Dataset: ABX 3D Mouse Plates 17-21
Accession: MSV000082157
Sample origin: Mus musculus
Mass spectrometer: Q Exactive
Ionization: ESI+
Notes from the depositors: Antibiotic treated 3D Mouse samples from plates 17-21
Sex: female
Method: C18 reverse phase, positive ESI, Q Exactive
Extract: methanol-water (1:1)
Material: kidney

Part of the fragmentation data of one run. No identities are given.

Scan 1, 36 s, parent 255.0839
m/z:70.0654; ab:16 | m/z:85.0284; ab:15 | m/z:91.9134; ab:7 | m/z:128.0703; ab:12 | m/z:162.9629; ab:7 | m/z:174.0219; ab:10 | m/z:240.0058; ab:9 | m/z:255.0831; ab:100

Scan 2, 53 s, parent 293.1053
m/z:111.9350; ab:5 | m/z:135.8336; ab:5 | m/z:141.1848; ab:4 | m/z:183.7833; ab:5 | m/z:197.8365; ab:5 | m/z:222.0697; ab:11 | m/z:262.0880; ab:9 | m/z:263.0957; ab:33 | m/z:293.1051; ab:100

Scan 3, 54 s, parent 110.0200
m/z:56.9652; ab:2 | m/z:69.9343; ab:12 | m/z:72.9374; ab:11 | m/z:77.9989; ab:15 | m/z:79.0544; ab:2 | m/z:87.0041; ab:100 | m/z:88.0043; ab:6 | m/z:90.9477; ab:7 | m/z:96.0094; ab:9

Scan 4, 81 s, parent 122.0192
m/z:55.0185; ab:1 | m/z:55.9348; ab:1 | m/z:60.9869; ab:2 | m/z:62.9294; ab:3 | m/z:72.9373; ab:10 | m/z:78.9970; ab:4 | m/z:80.0495; ab:3 | m/z:80.9450; ab:1 | m/z:84.9596; ab:2 | m/z:90.9474; ab:5 | m/z:91.0543; ab:1 | m/z:93.0698; ab:1 | m/z:95.0491; ab:1 | m/z:96.0440; ab:1 | m/z:97.0076; ab:23 | m/z:99.0033; ab:5 | m/z:104.0084; ab:1 | m/z:108.9581; ab:1 | m/z:113.9636; ab:1 | m/z:116.9661; ab:5 | m/z:120.0238; ab:1 | m/z:122.0191; ab:100

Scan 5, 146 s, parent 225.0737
m/z:52.0374; ab:6 | m/z:180.1017; ab:8 | m/z:225.0735; ab:100

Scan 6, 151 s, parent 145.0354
m/z:78.9974; ab:3 | m/z:84.9597; ab:12 | m/z:97.0075; ab:7 | m/z:104.0086; ab:3 | m/z:117.0698; ab:4 | m/z:121.9658; ab:4 | m/z:122.0191; ab:100 | m/z:126.9552; ab:3

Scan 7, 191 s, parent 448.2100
m/z:86.0966; ab:14 | m/z:104.1071; ab:33 | m/z:184.0731; ab:100 | m/z:448.2034; ab:27

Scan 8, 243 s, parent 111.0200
m/z:55.0547; ab:7 | m/z:55.9348; ab:6 | m/z:56.9652; ab:6 | m/z:69.9342; ab:24 | m/z:70.9421; ab:19 | m/z:70.9581; ab:38 | m/z:72.9375; ab:2 | m/z:79.0544; ab:4 | m/z:83.0491; ab:4 | m/z:87.0041; ab:28 | m/z:88.0043; ab:100 | m/z:88.9523; ab:7 | m/z:88.9685; ab:14 | m/z:89.0020; ab:16 | m/z:93.0699; ab:2 | m/z:97.0095; ab:44 | m/z:98.0071; ab:6

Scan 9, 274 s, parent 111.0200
m/z:55.9347; ab:4 | m/z:67.0545; ab:3 | m/z:69.9342; ab:17 | m/z:70.9420; ab:18 | m/z:70.9581; ab:27 | m/z:83.0604; ab:4 | m/z:87.0041; ab:29 | m/z:88.0042; ab:100 | m/z:88.9522; ab:5 | m/z:88.9683; ab:11 | m/z:89.0019; ab:16 | m/z:93.0447; ab:3 | m/z:96.0089; ab:3 | m/z:97.0094; ab:48 | m/z:98.0071; ab:5

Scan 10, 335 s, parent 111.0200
m/z:55.0547; ab:3 | m/z:55.9349; ab:3 | m/z:69.9343; ab:7 | m/z:70.9421; ab:14 | m/z:70.9581; ab:13 | m/z:72.9373; ab:3 | m/z:77.9989; ab:7 | m/z:78.9990; ab:3 | m/z:87.0041; ab:64 | m/z:88.0043; ab:100 | m/z:88.9525; ab:5 | m/z:88.9684; ab:5 | m/z:89.0019; ab:15 | m/z:96.0094; ab:4 | m/z:97.0095; ab:44 | m/z:98.0072; ab:7

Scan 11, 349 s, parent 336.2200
m/z:60.9918; ab:7 | m/z:81.0701; ab:8 | m/z:95.0857; ab:10 | m/z:184.0741; ab:11 | m/z:257.9138; ab:8 | m/z:290.3377; ab:9 | m/z:294.2417; ab:13 | m/z:307.1829; ab:8 | m/z:336.2215; ab:100

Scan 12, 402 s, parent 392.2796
m/z:54.0763; ab:47 | m/z:57.0703; ab:64 | m/z:67.0544; ab:63 | m/z:69.0701; ab:77 | m/z:79.0545; ab:99 | m/z:81.0699; ab:100 | m/z:81.8843; ab:58 | m/z:91.0545; ab:63 | m/z:93.0698; ab:84 | m/z:100.1122; ab:63 | m/z:117.0696; ab:81 | m/z:121.0646; ab:99 | m/z:184.0732; ab:78 | m/z:282.1337; ab:67 | m/z:287.1067; ab:61
